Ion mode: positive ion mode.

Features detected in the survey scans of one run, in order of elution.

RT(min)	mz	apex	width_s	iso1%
0.71	149.951	3.4e1	3	-
0.71	446.823	3.1e1	4	-
0.71	616.856	2.9e1	4	-
0.71	110.259	2.6e1	3	-
0.71	226.898	2.4e1	3	-
0.72	496.894	7.8e1	4	-
0.72	450.888	7.3e1	3	-
0.72	296.942	7.0e1	5	-
0.72	441.862	6.8e1	3	-
0.72	700.774	6.7e1	3	-
0.72	556.846	6.2e1	3	-
0.72	870.809	5.8e1	4	-
0.72	674.804	5.5e1	3	-
0.72	110.315	5.1e1	3	-
0.72	297.936	4.5e1	3	-
0.72	241.996	4.3e1	4	-
0.72	123.042	3.4e1	5	-
0.72	116.982	3.3e1	5	-
0.72	797.813	3.2e1	3	-
0.72	152.034	3.0e1	3	-
0.72	400.935	2.3e1	3	-
0.72	117.941	1.8e1	4	-
0.73	231.917	8.2e1	4	-
0.73	214.909	7.5e1	4	-
0.73	614.863	6.4e1	4	-
0.73	386.913	6.0e1	4	-
0.73	582.886	4.6e1	4	-
0.73	869.814	4.5e1	3	-
0.73	500.870	3.8e1	4	-
0.73	115.986	3.4e1	5	-
0.73	132.998	2.7e1	5	-
0.73	884.783	2.2e1	3	-
0.73	308.889	2.2e1	2	-
0.74	112.965	8.2e1	4	-
0.74	100.022	5.1e1	5	-
0.74	153.029	2.9e1	4	-
0.74	901.775	2.2e1	3	-
0.84	525.790	3.0e1	2	-
0.85	120.062	4.9e1	3	-
0.85	176.885	3.2e1	3	-
0.86	177.057	4.6e1	3	-
0.86	118.082	4.5e1	2	-
0.87	203.049	6.5e1	3	-
0.92	134.042	7.3e1	2	-
0.92	133.057	6.1e1	6	-
0.92	885.227	5.8e1	2	-
0.92	115.035	2.8e1	2	-
0.92	189.033	2.2e1	3	-
0.93	163.056	8.0e1	3	-
0.93	146.086	6.7e1	3	-
0.93	322.078	6.2e1	2	-
0.93	696.201	5.5e1	2	-
0.93	576.091	3.3e1	4	-
0.93	631.133	3.3e1	4	-
0.93	354.096	2.5e1	3	-
0.94	264.013	7.4e1	4	-
0.94	739.154	5.3e1	4	-
0.94	728.129	4.1e1	3	-
0.94	382.627	3.6e1	5	-
0.95	1139.227	7.6e1	3	-
0.95	1543.314	7.3e1	2	-
0.95	805.168	4.9e1	3	-
0.95	314.967	3.0e1	3	-
0.95	175.111	2.4e1	9	-
0.96	1201.209	8.0e1	3	-
0.96	499.105	3.8e1	8	-
0.96	477.154	1.7e1	4	-
0.97	243.991	5.5e1	3	-
0.98	279.029	3.0e1	4	-
1.00	174.883	3.9e1	3	-
1.00	210.937	2.9e1	7	-
1.00	554.949	2.7e1	5	-
1.00	590.997	1.8e1	5	-
1.00	157.004	1.7e1	4	-
1.01	1239.139	2.8e1	3	-
1.01	690.889	2.0e1	2	-
1.01	455.111	1.9e1	4	-
1.02	456.993	2.4e1	7	-
1.02	105.108	1.8e1	3	-
1.02	898.051	1.4e1	4	-
1.03	184.067	1.8e1	3	-
1.04	501.012	3.1e1	3	-
1.04	874.052	2.8e1	4	-
1.04	553.052	2.7e1	9	-
1.04	1201.216	1.8e1	4	-
1.05	543.108	3.9e1	3	-
1.05	133.060	3.1e1	4	-
1.05	518.988	2.9e1	5	-
1.05	369.899	1.4e1	4	-
1.06	494.999	3.2e1	10	-
1.06	777.054	1.9e1	5	-
1.06	145.048	1.6e1	6	-
1.07	490.165	3.6e1	6	-
1.08	265.009	3.5e1	4	-
1.09	396.034	2.8e1	5	-
1.10	165.053	4.4e1	14	-
1.10	230.984	3.4e1	9	-
1.10	175.115	1.4e1	3	-
1.12	264.013	2.5e1	4	-
1.14	365.099	8.0e1	5	-
1.14	277.971	3.4e1	4	-
1.14	210.934	1.8e1	4	-
1.14	105.106	1.6e1	9	-
1.15	611.054	2.1e1	3	-
1.15	476.156	1.8e1	4	-
1.16	157.007	3.1e1	8	-
1.16	138.050	2.0e1	6	-
1.16	116.070	1.6e1	8	-
1.17	123.041	4.0e1	9	-
1.17	129.015	3.9e1	6	-
1.18	543.118	3.5e1	7	-
1.18	133.054	2.5e1	5	-
1.18	215.014	2.1e1	3	-
1.18	143.030	1.7e1	8	-
1.19	544.050	1.5e1	5	-
1.21	148.056	5.7e1	9	-
1.21	115.034	2.0e1	8	-
1.22	325.038	5.1e1	3	-
1.22	139.001	4.6e1	7	-
1.22	589.055	3.1e1	8	-
1.23	276.112	6.8e1	5	-
1.23	264.007	1.8e1	5	-
1.23	588.045	1.4e1	6	-
1.23	451.981	1.6e1	5	-
1.24	438.984	1.4e1	6	-
1.25	138.054	2.0e1	3	-
1.25	263.951	1.5e1	4	-
1.26	495.011	2.0e1	4	-
1.28	277.102	3.7e1	4	-
1.28	157.010	3.6e1	11	-
1.29	365.096	4.3e1	3	-
1.29	130.044	4.3e1	6	-
1.30	514.119	5.8e1	2	-
1.31	543.105	4.4e1	5	-
1.31	119.089	1.6e1	4	-
1.32	460.191	5.4e1	3	-
1.32	219.092	4.1e1	2	-
1.32	308.083	3.5e1	4	-
1.32	101.019	2.2e1	5	-
1.33	152.053	6.9e1	3	-
1.33	136.059	6.6e1	2	-
1.33	386.020	4.6e1	4	-
1.33	143.026	2.0e1	5	-
1.34	124.037	6.4e1	3	-
1.34	185.001	6.7e1	7	-
1.34	589.048	2.7e1	6	-
1.34	230.983	2.4e1	4	-
1.34	495.014	1.6e1	4	-
1.35	263.947	1.6e1	3	-
1.36	139.003	4.3e1	5	-
1.36	115.036	2.3e1	11	-
1.37	141.956	3.6e1	8	-
1.40	113.963	2.3e1	7	-
1.40	143.031	2.0e1	3	-
1.40	127.033	1.8e1	3	-
1.41	133.028	7.4e1	4	-
1.41	147.073	2.1e1	4	-
1.41	128.949	2.0e1	6	-
1.42	123.045	3.7e1	8	-
1.44	263.010	4.5e1	4	-
1.44	104.053	3.6e1	5	-
1.44	134.038	2.2e1	6	-
1.46	123.002	1.4e1	6	-
1.48	405.974	4.2e1	4	-
1.48	185.001	2.5e1	3	-
1.48	115.036	1.6e1	8	-
1.48	170.015	1.6e1	4	-
1.49	450.975	6.1e1	5	41
1.49	227.014	5.9e1	5	-
1.49	462.973	5.2e1	3	-
1.49	143.028	4.9e1	6	-
1.49	187.016	1.7e1	5	-
1.49	118.084	1.6e1	4	-
1.50	449.966	7.4e1	3	-
1.50	113.022	7.1e1	4	-
1.50	222.056	5.8e1	3	-
1.50	141.014	5.8e1	6	-
1.50	125.020	4.9e1	5	-
1.50	452.984	3.8e1	6	-
1.50	228.046	2.7e1	3	-
1.50	485.009	1.4e1	5	-
1.51	391.974	3.7e1	6	-
1.51	442.961	2.9e1	5	-
1.51	435.969	2.4e1	6	-
1.51	440.974	8.5e1	5	-
1.51	407.019	4.9e1	3	-
1.51	682.893	2.7e1	4	-
1.51	189.037	1.8e1	7	-
1.51	874.922	1.6e1	4	-
1.51	289.972	1.5e1	4	-
1.52	215.011	8.2e1	4	-
1.52	439.980	5.2e1	4	-
1.52	175.021	4.2e1	5	-
1.52	589.047	2.8e1	3	-
1.52	436.983	1.7e1	4	-
1.53	147.027	5.6e1	3	-
1.53	409.012	4.6e1	3	-
1.53	406.145	2.5e1	5	-
1.54	338.089	7.1e1	5	-
1.54	148.061	2.9e1	6	-
